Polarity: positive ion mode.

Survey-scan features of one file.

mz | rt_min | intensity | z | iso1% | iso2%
491.430 | 17.77 | 2.6e2 | - | - | -
605.539 | 17.77 | 2.4e2 | - | - | -
597.510 | 17.77 | 2.2e2 | - | - | -
463.398 | 17.77 | 2.2e2 | - | - | -
461.383 | 17.77 | 2.1e2 | - | - | -
501.415 | 17.77 | 2.0e2 | - | - | -
520.469 | 17.77 | 1.9e2 | - | - | -
555.468 | 17.77 | 1.9e2 | - | - | -
453.410 | 17.77 | 1.8e2 | - | - | -
533.476 | 17.78 | 3.0e2 | - | - | -
559.490 | 17.78 | 2.4e2 | - | - | -
465.413 | 17.78 | 2.1e2 | - | - | -
508.471 | 17.78 | 1.8e2 | - | - | -
518.450 | 17.78 | 1.8e2 | - | - | -
144.981 | 17.79 | 5.8e2 | - | - | -
481.446 | 17.79 | 2.4e2 | - | - | -
510.482 | 17.79 | 1.8e2 | - | - | -
486.828 | 17.80 | 3.2e2 | 1 | 32 | -
490.818 | 17.81 | 2.0e3 | 1 | 28 | -
449.794 | 17.81 | 9.8e2 | - | - | -
467.807 | 17.81 | 6.0e2 | - | - | -
310.881 | 17.81 | 4.9e2 | - | - | -
453.794 | 17.81 | 4.3e2 | - | - | -
494.819 | 17.81 | 3.4e2 | - | - | -
567.679 | 17.81 | 2.5e2 | - | - | -
306.879 | 17.82 | 1.0e3 | - | - | -
102.509 | 17.82 | 8.0e2 | - | - | -
190.982 | 17.82 | 7.3e2 | - | - | -
103.509 | 17.82 | 4.9e2 | - | - | -
125.959 | 17.82 | 3.7e2 | - | - | -
171.988 | 17.82 | 3.6e2 | - | - | -
104.509 | 17.82 | 3.6e2 | - | - | -
194.981 | 17.82 | 3.5e2 | - | - | -
107.964 | 17.82 | 3.4e2 | - | - | -
184.989 | 17.82 | 2.9e2 | - | - | -
312.889 | 17.82 | 2.1e2 | - | - | -
141.921 | 17.83 | 7.5e2 | - | - | -
184.953 | 17.83 | 4.6e2 | - | - | -
145.923 | 17.83 | 1.9e2 | - | - | -
223.992 | 17.83 | 2.3e2 | - | - | -
172.958 | 17.84 | 6.5e2 | - | - | -
133.931 | 17.84 | 1.8e2 | - | - | -
131.932 | 17.85 | 3.6e2 | - | - | -
144.985 | 17.85 | 2.6e2 | - | - | -
186.960 | 17.88 | 3.0e2 | - | - | -
149.955 | 17.90 | 4.2e2 | 1 | 7 | 59
153.953 | 17.90 | 1.8e2 | - | - | -
158.962 | 17.91 | 6.7e2 | - | - | -
110.019 | 17.91 | 4.1e2 | - | - | -
295.884 | 17.92 | 2.1e2 | - | - | -
182.984 | 17.93 | 5.0e2 | - | - | -
128.953 | 17.95 | 2.7e2 | - | - | -
154.991 | 17.96 | 4.3e2 | - | - | -
130.968 | 17.96 | 3.7e2 | - | - | -
258.886 | 17.96 | 3.6e2 | 1 | 25 | -
111.978 | 17.97 | 2.0e2 | - | - | -
141.956 | 18.02 | 8.9e2 | - | - | -
113.961 | 18.02 | 8.4e2 | - | - | -
287.890 | 18.03 | 3.3e2 | 1 | 14 | -
246.866 | 18.05 | 2.7e2 | - | - | -
